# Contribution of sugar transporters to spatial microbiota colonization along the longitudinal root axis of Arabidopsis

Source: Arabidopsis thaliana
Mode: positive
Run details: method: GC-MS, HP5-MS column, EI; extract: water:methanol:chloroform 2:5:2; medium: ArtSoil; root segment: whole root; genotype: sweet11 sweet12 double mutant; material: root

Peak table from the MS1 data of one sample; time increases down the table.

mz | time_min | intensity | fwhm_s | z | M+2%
129.0 | 5.11 | 2.0e3 | 1 | - | -
178.0 | 5.12 | 6.0e3 | 2 | 1 | 18
99.1 | 5.14 | 7.9e3 | 2 | - | -
157.0 | 5.14 | 6.8e3 | 1 | 1 | 24
141.0 | 5.14 | 6.4e3 | 1 | - | -
111.0 | 5.14 | 4.2e3 | 2 | - | -
155.0 | 5.15 | 1.5e4 | 2 | - | -
156.0 | 5.15 | 3.2e3 | 2 | - | -
142.1 | 5.15 | 1.8e3 | 3 | - | -
237.0 | 5.15 | 1.8e3 | 1 | - | -
102.0 | 5.15 | 3.5e3 | 2 | - | -
139.0 | 5.15 | 2.5e3 | 2 | - | -
192.0 | 5.16 | 1.5e4 | 1 | 1 | 11
162.0 | 5.16 | 1.3e4 | 1 | - | -
94.5 | 5.16 | 1.1e4 | 1 | - | -
138.0 | 5.16 | 1.1e4 | 1 | - | -
166.0 | 5.16 | 1.1e4 | 1 | 1 | 6
137.0 | 5.16 | 1.0e4 | 1 | - | -
208.0 | 5.16 | 1.0e4 | 1 | - | -
98.1 | 5.16 | 6.4e3 | 3 | - | -
115.0 | 5.16 | 4.9e3 | 2 | - | -
66.9 | 5.16 | 4.3e3 | 3 | - | -
121.0 | 5.16 | 4.2e3 | 1 | - | -
122.9 | 5.16 | 1.8e3 | 1 | - | -
89.0 | 5.19 | 6.2e3 | 2 | - | -
159.0 | 5.19 | 3.4e3 | 1 | - | -
221.0 | 5.20 | 3.2e3 | 1 | 1 | -
235.0 | 5.20 | 1.9e3 | 1 | 1 | -
129.0 | 5.21 | 1.9e3 | 1 | - | -
142.0 | 5.21 | 2.0e3 | 1 | - | -
222.9 | 5.25 | 1.8e3 | 1 | 1 | -
173.0 | 5.26 | 3.0e3 | 1 | 1 | -
178.0 | 5.27 | 2.1e3 | 1 | - | -
85.1 | 5.28 | 1.2e4 | 2 | - | -
99.1 | 5.28 | 3.3e3 | 2 | - | -
204.1 | 5.32 | 6.5e3 | 1 | - | -
189.0 | 5.32 | 3.4e3 | 1 | - | -
205.0 | 5.32 | 1.9e3 | 1 | - | -
159.1 | 5.33 | 1.5e4 | 1 | 1 | -
136.0 | 5.34 | 1.1e4 | 2 | - | -
90.0 | 5.34 | 8.3e3 | 3 | - | -
96.9 | 5.34 | 4.1e3 | 1 | - | -
112.0 | 5.34 | 3.7e3 | 2 | - | -
116.0 | 5.34 | 3.4e3 | 1 | - | -
198.0 | 5.34 | 3.1e3 | 1 | - | -
92.0 | 5.34 | 2.6e3 | 3 | - | -
228.1 | 5.35 | 1.6e3 | 1 | - | -
177.1 | 5.37 | 1.3e4 | 1 | 1 | -
216.0 | 5.37 | 1.2e4 | 1 | 1 | 8
123.0 | 5.37 | 1.2e4 | 1 | - | -
156.0 | 5.37 | 9.0e3 | 1 | - | -
61.0 | 5.37 | 6.8e3 | 4 | - | -
117.0 | 5.37 | 6.6e3 | 3 | - | -
96.0 | 5.37 | 6.1e3 | 2 | - | -
124.0 | 5.37 | 4.9e3 | 1 | - | -
231.0 | 5.37 | 4.6e3 | 1 | 1 | 7
102.0 | 5.37 | 3.2e3 | 4 | - | -
111.0 | 5.37 | 3.1e3 | 3 | - | -
94.9 | 5.37 | 1.7e3 | 2 | - | -
104.0 | 5.37 | 1.4e4 | 3 | - | -
125.0 | 5.37 | 1.1e4 | 1 | - | -
137.0 | 5.37 | 8.7e3 | 1 | 1 | -
105.0 | 5.37 | 6.3e3 | 4 | - | -
87.0 | 5.37 | 5.8e3 | 2 | - | -
181.0 | 5.37 | 3.0e3 | 1 | 1 | -
83.0 | 5.37 | 2.4e3 | 2 | - | -
101.0 | 5.39 | 4.6e3 | 4 | - | -
115.0 | 5.39 | 3.6e3 | 3 | - | -
228.0 | 5.39 | 1.8e3 | 1 | - | -
133.0 | 5.39 | 1.4e4 | 2 | - | -
193.0 | 5.40 | 5.1e3 | 2 | 1 | 15
251.0 | 5.40 | 3.9e3 | 1 | 1 | 19
265.0 | 5.40 | 1.3e4 | 1 | 1 | 24
205.0 | 5.40 | 9.5e3 | 1 | 1 | -
249.0 | 5.40 | 7.1e3 | 1 | - | -
189.0 | 5.40 | 4.1e3 | 1 | - | -
250.0 | 5.40 | 2.2e3 | 1 | - | -
178.9 | 5.40 | 1.5e3 | 1 | - | -
159.1 | 5.40 | 5.9e3 | 1 | - | -
175.0 | 5.40 | 5.7e3 | 1 | - | -
262.1 | 5.40 | 4.8e3 | 1 | - | -
174.0 | 5.40 | 1.7e3 | 1 | - | -
146.1 | 5.41 | 5.3e3 | 18 | - | -
140.0 | 5.42 | 2.2e3 | 2 | - | -
160.0 | 5.43 | 9.4e3 | 1 | - | -
216.0 | 5.46 | 5.3e3 | 1 | - | -
93.0 | 5.46 | 4.1e3 | 1 | - | -
132.1 | 5.47 | 1.4e4 | 2 | - | -
112.1 | 5.50 | 3.5e3 | 2 | - | -
84.1 | 5.51 | 1.0e4 | 2 | - | -
142.2 | 5.51 | 8.8e3 | 1 | - | -
99.1 | 5.51 | 8.5e3 | 1 | - | -
98.1 | 5.51 | 6.4e3 | 2 | - | -
121.0 | 5.51 | 1.8e3 | 1 | - | -
235.0 | 5.52 | 4.4e3 | 1 | 1 | 14
81.0 | 5.52 | 5.4e3 | 2 | - | -
155.0 | 5.52 | 4.2e3 | 2 | - | -
160.9 | 5.54 | 2.7e3 | 1 | - | -
89.0 | 5.55 | 1.0e4 | 2 | - | -
251.1 | 5.58 | 3.0e3 | 1 | 1 | 17
